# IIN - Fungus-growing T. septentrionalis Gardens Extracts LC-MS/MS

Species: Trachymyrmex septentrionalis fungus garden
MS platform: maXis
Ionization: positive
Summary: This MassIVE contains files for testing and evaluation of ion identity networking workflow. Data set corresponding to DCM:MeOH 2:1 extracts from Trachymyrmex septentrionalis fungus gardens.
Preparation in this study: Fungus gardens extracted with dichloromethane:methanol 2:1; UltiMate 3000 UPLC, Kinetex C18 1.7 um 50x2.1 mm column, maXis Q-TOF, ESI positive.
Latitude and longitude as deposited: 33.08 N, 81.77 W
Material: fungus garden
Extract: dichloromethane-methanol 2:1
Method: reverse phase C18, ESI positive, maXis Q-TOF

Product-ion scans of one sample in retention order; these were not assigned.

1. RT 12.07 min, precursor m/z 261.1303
140.8432 = 3, 184.0869 = 4, 204.0704 = 3, 208.1068 = 3, 259.0765 = 1, 261.1280 = 100

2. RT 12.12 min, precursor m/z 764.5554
105.0734 = 13, 146.9920 = 13, 197.1561 = 11, 327.0693 = 16, 453.2086 = 21, 453.2465 = 10, 579.3878 = 31, 580.3894 = 15, 583.4130 = 10, 600.5396 = 11, 603.5416 = 14, 622.4778 = 13, 625.4322 = 10, 705.5026 = 57, 705.5842 = 18, 706.5261 = 61, 707.5493 = 17, 723.5209 = 15, 725.5212 = 19, 727.5035 = 100, 728.5027 = 16, 761.4763 = 14

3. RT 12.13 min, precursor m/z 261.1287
135.0352 = 76, 149.0231 = 58, 162.9712 = 100, 175.0900 = 74, 200.0965 = 64, 202.1151 = 91, 218.8847 = 34, 232.1193 = 92, 243.0832 = 79, 259.1913 = 49

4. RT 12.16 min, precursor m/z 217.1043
105.0502 = 6, 110.0602 = 13, 133.1127 = 6, 137.1235 = 5, 146.0581 = 6, 148.0713 = 2, 151.9290 = 8, 159.1045 = 7, 163.0656 = 7, 174.0803 = 4, 176.0993 = 6, 177.1483 = 4, 177.9815 = 6, 186.1126 = 3, 199.1147 = 6, 200.0932 = 6, 201.1389 = 6, 202.1099 = 3, 217.1046 = 100

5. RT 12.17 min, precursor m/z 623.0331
289.9527 = 16, 290.9503 = 9, 292.9175 = 9, 331.9435 = 13, 333.9411 = 9, 351.9656 = 21, 393.9750 = 29, 395.9524 = 10, 395.9909 = 9, 413.9573 = 10, 413.9836 = 17, 414.9931 = 9, 415.9863 = 21, 435.9709 = 10, 455.9703 = 23, 475.9861 = 47, 477.9930 = 31, 539.9175 = 12, 540.0132 = 100, 541.0153 = 10, 558.0115 = 37, 602.0693 = 10

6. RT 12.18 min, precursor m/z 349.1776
184.9000 = 8, 203.9959 = 8, 241.8611 = 11, 347.1528 = 12, 349.1794 = 100

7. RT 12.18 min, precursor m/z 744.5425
95.0812 = 15, 108.0796 = 8, 127.0962 = 7, 135.1058 = 10, 150.1171 = 7, 151.1438 = 7, 216.9219 = 11, 265.2539 = 24, 267.1091 = 8, 308.2958 = 12, 339.2931 = 10, 453.1948 = 7, 577.5244 = 9, 599.4899 = 10, 600.4870 = 7, 601.5048 = 7, 603.5327 = 100, 604.5330 = 67, 605.5399 = 12, 606.5510 = 9, 741.4683 = 8, 742.5107 = 9

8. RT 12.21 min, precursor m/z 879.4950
124.9290 = 4, 222.1634 = 4, 226.9507 = 5, 264.2285 = 4, 265.0056 = 5, 268.9893 = 12, 280.0077 = 4, 280.0324 = 5, 282.9630 = 6, 283.0282 = 23, 286.9940 = 100, 287.9991 = 12, 305.0064 = 5, 331.0199 = 4, 399.2192 = 5, 449.1986 = 4, 461.2039 = 5, 462.2180 = 4, 557.9080 = 4, 601.5410 = 6, 625.5352 = 4, 879.5065 = 67

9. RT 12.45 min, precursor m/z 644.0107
156.0677 = 10, 232.9271 = 9, 238.8598 = 10, 248.9046 = 14, 250.9238 = 7, 282.9237 = 12, 301.8355 = 10, 304.9219 = 8, 341.9548 = 7, 354.9065 = 8, 378.8444 = 7, 420.7128 = 12, 467.0211 = 11, 476.9846 = 10, 477.2122 = 15, 491.2294 = 8, 493.7592 = 9, 500.4798 = 7, 504.7930 = 15, 519.7534 = 11, 574.7767 = 11, 644.0060 = 100

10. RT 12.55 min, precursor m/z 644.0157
134.9022 = 6, 140.9072 = 9, 214.9102 = 15, 228.8894 = 10, 230.8795 = 14, 248.8973 = 6, 249.9131 = 7, 302.8287 = 5, 306.8183 = 5, 318.7991 = 17, 344.8638 = 7, 408.4060 = 8, 425.6823 = 11, 454.7655 = 6, 496.6938 = 6, 520.1922 = 11, 520.9966 = 6, 555.7819 = 7, 560.6066 = 9, 562.0064 = 5, 623.6741 = 7, 644.0120 = 100

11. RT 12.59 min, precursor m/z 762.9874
140.0625 = 19, 151.1462 = 19, 259.8896 = 18, 313.9314 = 19, 539.9344 = 21, 575.4575 = 20, 601.9769 = 21, 602.0195 = 28, 603.0347 = 30, 638.7724 = 18, 675.9464 = 22, 677.8293 = 30, 677.9241 = 95, 678.0045 = 100, 678.9599 = 22, 679.0243 = 18, 695.9348 = 31, 705.8351 = 17, 721.9097 = 73, 721.9378 = 77, 722.0044 = 49, 739.8979 = 45

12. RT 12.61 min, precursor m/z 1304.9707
132.9693 = 6, 284.9149 = 8, 437.7193 = 6, 622.0381 = 7, 683.9531 = 21, 685.9488 = 10, 701.9650 = 100, 702.9601 = 12, 703.9680 = 41, 705.9826 = 9, 706.9678 = 7, 711.9628 = 48, 712.0490 = 9, 712.9440 = 7, 712.9976 = 7, 713.9733 = 17, 721.9481 = 5, 724.0031 = 6, 726.9223 = 6, 727.9819 = 7, 851.9111 = 8, 1304.9744 = 41

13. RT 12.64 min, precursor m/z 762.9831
333.0448 = 12, 356.9506 = 10, 449.0709 = 9, 498.0022 = 9, 541.0070 = 13, 602.0269 = 43, 612.9863 = 12, 622.0156 = 21, 625.1007 = 9, 637.9694 = 12, 675.9755 = 10, 677.9546 = 100, 695.9647 = 28, 696.9795 = 9, 697.0198 = 9, 719.9434 = 15, 720.9398 = 11, 721.8431 = 11, 721.9473 = 78, 722.9625 = 21, 723.9429 = 15, 739.9581 = 18

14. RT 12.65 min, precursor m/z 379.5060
115.9595 = 100, 133.9659 = 17, 156.8942 = 19, 157.9768 = 17, 160.9075 = 18, 172.9404 = 18, 176.9431 = 18, 186.9744 = 18, 229.9392 = 22, 234.8949 = 18, 245.9634 = 21, 246.8587 = 17, 252.9490 = 17, 264.8112 = 16, 287.9457 = 16, 298.9780 = 17, 313.9472 = 22, 329.9754 = 25, 339.8319 = 15, 356.2014 = 19, 369.9813 = 20, 373.9610 = 34

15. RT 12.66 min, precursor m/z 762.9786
118.9468 = 14, 244.9059 = 14, 455.9447 = 15, 564.0292 = 16, 601.9919 = 50, 602.0289 = 47, 602.0680 = 28, 622.0438 = 16, 657.9545 = 17, 673.9490 = 13, 675.9847 = 16, 676.0860 = 15, 677.9643 = 99, 678.9693 = 23, 695.9827 = 51, 696.9456 = 17, 697.0009 = 16, 701.9242 = 13, 721.9728 = 100, 722.9614 = 20, 739.9372 = 15, 739.9921 = 30

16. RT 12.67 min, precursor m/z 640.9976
134.9311 = 26, 156.8911 = 19, 188.9120 = 28, 214.9237 = 25, 286.8547 = 21, 336.8128 = 25, 362.7384 = 28, 385.7924 = 21, 410.8062 = 30, 449.8355 = 17, 453.7382 = 15, 486.2896 = 36, 523.6547 = 23, 531.1531 = 20, 538.0660 = 17, 564.1718 = 34, 565.8091 = 36, 578.3292 = 27, 602.0345 = 100, 603.0076 = 17, 622.0316 = 15, 628.9227 = 14

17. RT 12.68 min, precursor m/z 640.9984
184.8806 = 38, 250.1149 = 47, 260.9069 = 40, 264.8899 = 40, 309.9703 = 47, 362.8653 = 81, 374.8658 = 40, 445.6788 = 53, 450.8454 = 58, 461.8346 = 65, 468.7547 = 66, 478.0006 = 47, 479.2856 = 42, 482.7326 = 46, 498.8288 = 43, 506.7340 = 46, 519.6971 = 59, 526.8547 = 48, 577.0581 = 50, 581.9928 = 54, 602.0358 = 100, 640.9995 = 50

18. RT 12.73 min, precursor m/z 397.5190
113.9613 = 20, 115.9580 = 100, 133.9672 = 15, 148.9465 = 8, 151.9829 = 13, 210.9023 = 7, 220.8618 = 8, 222.8767 = 7, 243.9350 = 8, 253.9629 = 7, 269.9344 = 8, 277.9493 = 8, 298.9571 = 7, 298.9894 = 11, 316.9923 = 11, 318.9717 = 8, 326.9765 = 6, 338.0066 = 7, 338.9385 = 7, 340.0220 = 8, 355.9399 = 8, 395.9520 = 8

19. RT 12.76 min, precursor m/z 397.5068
113.9698 = 18, 115.9680 = 100, 119.0925 = 15, 133.9720 = 70, 157.9618 = 15, 247.9390 = 20, 264.1451 = 15, 277.9843 = 23, 287.9870 = 29, 294.9953 = 15, 297.9747 = 14, 298.9948 = 19, 306.9654 = 20, 316.9936 = 14, 317.9816 = 18, 318.9917 = 19, 336.9879 = 14, 352.9664 = 16, 375.9745 = 19, 377.9333 = 14, 393.9559 = 19, 393.9854 = 21

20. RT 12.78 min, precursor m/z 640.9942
256.9137 = 38, 327.8658 = 21, 371.9765 = 22, 381.7759 = 30, 394.9397 = 25, 430.1875 = 28, 439.8636 = 30, 443.7307 = 36, 452.2674 = 29, 470.4095 = 30, 479.9713 = 29, 489.9572 = 25, 518.0849 = 44, 521.7094 = 21, 538.1766 = 23, 541.0641 = 24, 576.0673 = 37, 601.9688 = 64, 602.0366 = 100, 602.1243 = 48, 605.0439 = 31, 630.8915 = 41

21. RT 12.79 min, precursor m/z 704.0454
190.9060 = 15, 221.9176 = 15, 248.8767 = 12, 250.9385 = 17, 347.7878 = 9, 425.1513 = 9, 450.8298 = 13, 470.6835 = 9, 522.6671 = 9, 554.9156 = 11, 584.6304 = 12, 601.9842 = 9, 602.0253 = 13, 606.1956 = 9, 621.0409 = 11, 622.1135 = 10, 644.0057 = 100, 644.0995 = 13, 645.0024 = 13, 645.0312 = 10, 646.0325 = 11, 647.4869 = 9

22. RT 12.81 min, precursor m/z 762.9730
274.9460 = 17, 394.0379 = 15, 518.0509 = 14, 540.0432 = 25, 561.6938 = 16, 602.0311 = 29, 602.1049 = 15, 624.3403 = 15, 675.9716 = 15, 677.9293 = 58, 677.9874 = 100, 695.9463 = 46, 695.9893 = 30, 696.0766 = 16, 719.8987 = 17, 721.9517 = 44, 722.0538 = 40, 722.9585 = 17, 725.0369 = 17, 739.9806 = 19, 740.0769 = 14, 740.9511 = 20

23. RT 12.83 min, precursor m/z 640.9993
162.9862 = 19, 208.9721 = 25, 303.8735 = 27, 331.9708 = 20, 413.0995 = 24, 413.2801 = 26, 479.1701 = 19, 488.7490 = 20, 539.9962 = 30, 547.1512 = 34, 563.0227 = 19, 572.6077 = 21, 577.9856 = 14, 580.5994 = 23, 582.6628 = 23, 595.1456 = 18, 602.0228 = 100, 602.9955 = 24, 607.6703 = 21, 622.0543 = 22, 625.6746 = 16, 640.9972 = 48

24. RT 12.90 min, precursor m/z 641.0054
246.8733 = 47, 373.9569 = 37, 426.7881 = 27, 455.9913 = 32, 456.0446 = 38, 472.0342 = 56, 487.7358 = 29, 496.5035 = 28, 517.6930 = 36, 534.5923 = 39, 540.0714 = 30, 565.6395 = 37, 601.8726 = 38, 601.9159 = 100, 601.9820 = 64, 602.0562 = 100, 602.1335 = 52, 602.1773 = 32, 602.9033 = 33, 602.9779 = 42, 621.7379 = 45, 639.0225 = 29

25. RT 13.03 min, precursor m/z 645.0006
204.9832 = 79, 270.9671 = 100, 329.1823 = 48, 370.8755 = 64, 459.7875 = 50, 462.7676 = 51, 477.9579 = 66, 498.7025 = 33, 518.0464 = 88, 540.0052 = 31, 544.4741 = 36, 601.7949 = 38, 602.0499 = 50, 603.0066 = 30

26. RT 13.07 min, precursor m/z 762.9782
125.9867 = 12, 258.8832 = 13, 415.9557 = 15, 439.9908 = 12, 441.8296 = 12, 454.1762 = 12, 456.0154 = 14, 477.9925 = 27, 540.0035 = 32, 602.0269 = 46, 622.0280 = 26, 639.8960 = 11, 653.9479 = 12, 675.9605 = 20, 677.9260 = 39, 677.9708 = 100, 678.9584 = 17, 679.9900 = 13, 695.9615 = 58, 721.9527 = 77, 722.9545 = 16, 739.9605 = 26

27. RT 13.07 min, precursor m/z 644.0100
208.9633 = 10, 301.0706 = 7, 327.8826 = 7, 390.8993 = 9, 393.9968 = 8, 403.9305 = 9, 460.0003 = 14, 475.8752 = 8, 475.9866 = 9, 495.0397 = 8, 501.9993 = 9, 509.7801 = 8, 517.9688 = 8, 522.0191 = 9, 561.9608 = 9, 599.9664 = 7, 602.0181 = 48, 603.0147 = 20, 603.0576 = 7, 619.9932 = 10, 637.9650 = 15, 644.0074 = 100

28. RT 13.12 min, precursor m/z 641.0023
248.9018 = 6, 254.9187 = 7, 331.9697 = 12, 383.7503 = 9, 439.7452 = 8, 499.9814 = 7, 504.7557 = 6, 522.0056 = 8, 540.9968 = 5, 574.8044 = 6, 581.9754 = 5, 601.8958 = 6, 602.0291 = 100, 602.3019 = 4, 602.9713 = 13, 603.0486 = 5, 603.2234 = 5, 622.0449 = 7, 640.9928 = 9

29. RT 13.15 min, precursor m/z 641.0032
134.9495 = 11, 238.8558 = 6, 247.9996 = 12, 288.9183 = 14, 291.9845 = 7, 305.9516 = 11, 331.2192 = 8, 419.8484 = 7, 451.1276 = 7, 455.9804 = 8, 466.6866 = 10, 468.7899 = 6, 528.7968 = 9, 536.4349 = 12, 539.9794 = 6, 540.0139 = 15, 582.0205 = 13, 602.0175 = 100, 603.0570 = 25, 604.0329 = 10, 637.9694 = 10, 641.0076 = 24

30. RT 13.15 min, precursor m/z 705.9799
519.7076 = 14, 528.7666 = 10, 542.6838 = 6, 549.7301 = 9, 560.9183 = 11, 571.9667 = 16, 572.4655 = 6, 576.0652 = 8, 582.0161 = 18, 601.9865 = 19, 602.0322 = 16, 621.9935 = 11, 622.0413 = 15, 623.0432 = 6, 644.0068 = 100, 644.0732 = 12, 644.9626 = 13, 645.0085 = 25, 645.9299 = 16, 652.9069 = 10, 665.9572 = 22, 705.9718 = 83

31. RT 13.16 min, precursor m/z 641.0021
310.9674 = 11, 340.9540 = 6, 359.9358 = 9, 374.9179 = 9, 399.0594 = 15, 438.6878 = 5, 451.1299 = 9, 478.7324 = 6, 485.0287 = 5, 511.1542 = 15, 518.0375 = 20, 540.0450 = 8, 559.3598 = 6, 578.9250 = 7, 582.0320 = 12, 601.9035 = 24, 601.9417 = 10, 602.0231 = 100, 602.1588 = 12, 603.0148 = 19, 603.0789 = 24

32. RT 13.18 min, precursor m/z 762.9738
311.0292 = 16, 320.8435 = 13, 375.9694 = 13, 455.9948 = 12, 467.8562 = 13, 540.0006 = 15, 601.9540 = 14, 602.0109 = 30, 602.0524 = 24, 622.0387 = 20, 637.9702 = 13, 675.9183 = 22, 677.9658 = 100, 679.0029 = 17, 695.9662 = 32, 696.9589 = 15, 720.9259 = 12, 721.9326 = 43, 721.9695 = 42, 722.9520 = 19, 739.8889 = 13, 739.9680 = 28

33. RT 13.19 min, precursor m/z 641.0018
204.9719 = 17, 251.9841 = 13, 314.1097 = 12, 317.9997 = 17, 332.9362 = 17, 352.9507 = 18, 366.6731 = 13, 495.7358 = 16, 500.4289 = 15, 518.0026 = 14, 539.0388 = 14, 547.0380 = 15, 566.7917 = 19, 582.0466 = 15, 582.0757 = 16, 591.7422 = 11, 600.4963 = 23, 602.0538 = 100, 603.0297 = 30, 603.0998 = 17, 617.9362 = 13, 619.9314 = 11

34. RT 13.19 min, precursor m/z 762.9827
247.9322 = 15, 331.9477 = 18, 340.0054 = 19, 533.8947 = 15, 538.0188 = 14, 539.9572 = 13, 539.9978 = 27, 602.0096 = 39, 602.0775 = 15, 603.0204 = 20, 637.9500 = 12, 675.9142 = 12, 675.9660 = 29, 677.9381 = 95, 678.9709 = 16, 695.9407 = 56, 695.9703 = 42, 696.9411 = 14, 721.9452 = 100, 722.9588 = 35, 739.9428 = 16, 739.9949 = 11

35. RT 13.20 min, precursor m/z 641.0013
217.0799 = 18, 270.0142 = 8, 281.0394 = 8, 297.9935 = 14, 301.9931 = 5, 309.9829 = 15, 375.0176 = 10, 442.8221 = 10, 444.1348 = 10, 519.8238 = 7, 538.0021 = 14, 542.0142 = 16, 542.6870 = 5, 583.6749 = 12, 601.9456 = 9, 602.0127 = 100, 602.1330 = 13, 602.9510 = 9, 603.0251 = 22, 604.1906 = 10, 619.9426 = 14, 641.0074 = 34

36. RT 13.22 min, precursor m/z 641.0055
432.8263 = 27, 444.9299 = 23, 449.1648 = 24, 449.4105 = 12, 456.0370 = 21, 475.4496 = 34, 478.8471 = 14, 479.9870 = 15, 520.0045 = 26, 539.9892 = 16, 549.7732 = 40, 564.7441 = 25, 579.9937 = 35, 583.0284 = 19, 602.0009 = 100, 603.0280 = 17, 603.5500 = 12, 603.9995 = 27, 604.0591 = 23, 619.5075 = 19, 619.9492 = 29, 622.0306 = 19

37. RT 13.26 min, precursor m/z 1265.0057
464.9213 = 8, 508.3096 = 12, 530.6647 = 8, 590.3317 = 7, 604.6404 = 13, 622.1011 = 10, 623.0412 = 8, 636.0956 = 6, 643.8917 = 6, 644.0106 = 100, 644.1639 = 10, 644.6008 = 10, 645.0140 = 39, 646.0339 = 14, 901.8189 = 13, 926.6488 = 12, 1010.7740 = 9, 1050.2098 = 12, 1081.5060 = 7, 1131.3706 = 8, 1184.6035 = 8, 1220.6304 = 15

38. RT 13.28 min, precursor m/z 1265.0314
158.9681 = 9, 551.6295 = 5, 570.5294 = 11, 602.0521 = 5, 622.0097 = 7, 624.7008 = 4, 643.8723 = 6, 643.9529 = 32, 644.0191 = 100, 644.1518 = 7, 644.9358 = 8, 645.0170 = 26, 645.0627 = 10, 695.6302 = 5, 831.9256 = 9, 1012.5032 = 6, 1051.5461 = 6, 1152.4622 = 5, 1178.3267 = 7, 1248.1300 = 3

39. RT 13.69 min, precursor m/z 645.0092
126.0012 = 66, 274.9961 = 29, 280.0067 = 29, 319.7779 = 49, 415.0529 = 49, 441.8369 = 50, 459.1441 = 34, 472.9259 = 39, 474.0436 = 39, 520.5023 = 43, 539.9352 = 80, 601.9726 = 30, 602.9540 = 100, 619.7792 = 51, 630.2784 = 32, 642.1392 = 47, 645.0045 = 36

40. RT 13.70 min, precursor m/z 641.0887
191.9575 = 29, 396.9374 = 25, 451.8268 = 21, 497.9634 = 26, 501.8376 = 18, 548.6407 = 19, 559.5781 = 19, 581.9899 = 19, 582.1546 = 30, 601.7944 = 30, 601.8194 = 38, 601.8771 = 41, 601.9534 = 100, 602.0526 = 70, 602.0755 = 81, 602.1236 = 43, 602.7256 = 18, 602.8457 = 34, 603.0046 = 19, 603.9281 = 24, 617.8275 = 21, 621.0038 = 21

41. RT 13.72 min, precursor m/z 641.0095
373.9476 = 6, 374.9854 = 9, 377.8825 = 7, 409.2327 = 9, 411.9775 = 13, 413.9785 = 6, 416.9941 = 9, 464.7733 = 7, 487.7719 = 11, 517.9844 = 6, 519.9975 = 7, 520.0681 = 11, 532.0996 = 7, 541.7729 = 6, 582.0189 = 10, 583.0001 = 7, 601.9393 = 11, 602.0239 = 100, 603.0195 = 32, 605.9651 = 9, 612.9793 = 6, 620.0789 = 11

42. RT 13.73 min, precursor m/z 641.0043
328.9215 = 14, 331.2078 = 14, 339.9760 = 24, 342.9231 = 10, 395.8228 = 9, 395.9387 = 11, 398.9493 = 11, 437.8022 = 10, 517.9650 = 13, 520.0035 = 13, 534.8351 = 17, 541.9230 = 11, 555.9352 = 15, 583.0122 = 10, 602.0310 = 100, 602.0940 = 16, 603.0128 = 23, 603.0756 = 15, 622.0024 = 11, 631.0208 = 16, 632.4929 = 12, 640.9996 = 35

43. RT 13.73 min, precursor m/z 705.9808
440.8177 = 8, 453.6829 = 11, 472.6687 = 12, 477.9471 = 7, 525.9362 = 10, 562.9271 = 9, 582.0052 = 7, 583.7130 = 7, 601.9507 = 6, 602.0220 = 41, 622.0105 = 15, 625.9876 = 10, 640.0718 = 17, 644.0101 = 39, 646.0494 = 10, 677.9561 = 7, 683.9310 = 6, 685.9072 = 11, 685.9769 = 26, 686.0243 = 8, 702.5380 = 5, 705.9857 = 100

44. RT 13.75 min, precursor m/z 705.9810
400.6913 = 10, 457.1355 = 9, 483.7275 = 8, 487.5826 = 8, 520.1028 = 18, 540.0393 = 12, 561.9540 = 8, 582.0237 = 20, 583.0377 = 8, 601.8773 = 8, 602.0261 = 94, 602.0929 = 11, 603.9810 = 12, 607.3911 = 12, 621.9992 = 14, 622.0441 = 11, 644.0026 = 51, 645.0101 = 13, 659.9797 = 8, 670.0270 = 11, 685.9551 = 15, 705.9783 = 100

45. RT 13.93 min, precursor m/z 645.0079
204.9015 = 37, 320.9550 = 58, 347.3042 = 47, 460.1424 = 32, 489.3188 = 51, 495.1010 = 47, 518.9690 = 43, 582.1702 = 21, 601.8408 = 27, 601.9910 = 39, 602.0485 = 29, 602.1276 = 43, 602.9977 = 100, 618.9329 = 35, 639.1291 = 37

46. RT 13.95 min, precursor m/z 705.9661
381.8950 = 6, 395.0312 = 12, 408.8187 = 7, 446.7378 = 9, 519.9308 = 11, 558.0474 = 10, 570.7607 = 5, 572.8307 = 8, 582.0599 = 14, 594.7373 = 8, 602.0399 = 25, 621.9975 = 9, 622.0408 = 7, 622.9841 = 4, 640.0518 = 10, 644.0052 = 100, 645.0338 = 11, 645.9693 = 9, 657.9876 = 7, 661.9903 = 5, 685.9260 = 9, 687.9779 = 11

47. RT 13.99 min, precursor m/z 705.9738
351.0062 = 9, 484.6708 = 6, 499.9677 = 13, 501.9771 = 13, 558.1422 = 6, 602.1345 = 16, 622.0873 = 11, 643.9911 = 100, 644.1057 = 39, 644.1609 = 53, 644.9348 = 10, 645.0565 = 11, 645.0876 = 12, 646.9547 = 8, 660.0444 = 14, 660.1003 = 9, 678.0233 = 10, 685.9034 = 16, 685.9639 = 8, 686.0201 = 6, 686.1965 = 8, 693.8726 = 11
